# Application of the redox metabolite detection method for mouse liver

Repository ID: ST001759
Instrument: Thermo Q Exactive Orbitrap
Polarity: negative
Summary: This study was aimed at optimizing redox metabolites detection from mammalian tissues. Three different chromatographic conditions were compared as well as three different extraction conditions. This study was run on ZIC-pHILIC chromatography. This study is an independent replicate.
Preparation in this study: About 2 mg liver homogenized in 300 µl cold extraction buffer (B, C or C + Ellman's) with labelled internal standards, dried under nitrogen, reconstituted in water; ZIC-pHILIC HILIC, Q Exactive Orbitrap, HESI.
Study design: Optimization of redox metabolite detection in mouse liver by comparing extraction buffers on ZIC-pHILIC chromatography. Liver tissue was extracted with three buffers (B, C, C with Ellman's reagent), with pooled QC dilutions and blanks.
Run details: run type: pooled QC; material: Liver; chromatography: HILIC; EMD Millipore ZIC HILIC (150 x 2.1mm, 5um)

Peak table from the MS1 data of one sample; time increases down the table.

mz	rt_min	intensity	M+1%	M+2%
350.976	9.32	6.7e4	-	-
418.001	9.32	6.1e4	-	-
73.568	9.32	5.7e4	-	-
312.172	9.32	5.7e4	-	-
227.071	9.32	5.6e4	-	-
519.980	9.32	5.6e4	-	-
277.144	9.32	5.4e4	-	-
123.009	9.32	5.3e4	-	-
369.057	9.32	5.1e4	-	-
349.042	9.32	5.0e4	-	-
149.097	9.32	4.9e4	-	-
618.142	9.32	4.9e4	-	-
349.059	9.32	4.4e4	-	-
665.070	9.32	4.4e4	-	-
374.054	9.32	4.4e4	-	-
364.078	9.32	4.4e4	-	-
276.988	9.32	3.6e4	-	-
399.096	9.32	3.6e4	-	-
308.024	9.32	3.5e4	-	-
288.120	9.32	3.3e4	-	-
374.086	9.32	3.2e4	-	-
362.993	9.32	3.0e4	-	-
377.053	9.32	3.0e4	-	-
603.084	9.34	7.0e4	19	-
318.051	9.34	4.0e4	-	-
196.054	9.34	3.0e5	18	-
131.046	9.34	2.9e5	-	-
535.027	9.34	2.2e5	21	-
333.077	9.34	2.0e5	-	-
364.089	9.34	1.7e5	-	-
278.999	9.34	1.7e5	-	-
121.041	9.34	1.6e5	-	-
170.046	9.34	1.2e5	-	-
163.025	9.34	1.1e5	-	-
123.902	9.34	9.1e4	-	-
144.067	9.34	7.3e4	-	-
506.096	9.34	5.6e4	-	-
200.174	9.34	5.2e4	-	-
234.992	9.34	5.1e4	-	-
343.076	9.34	4.7e4	-	-
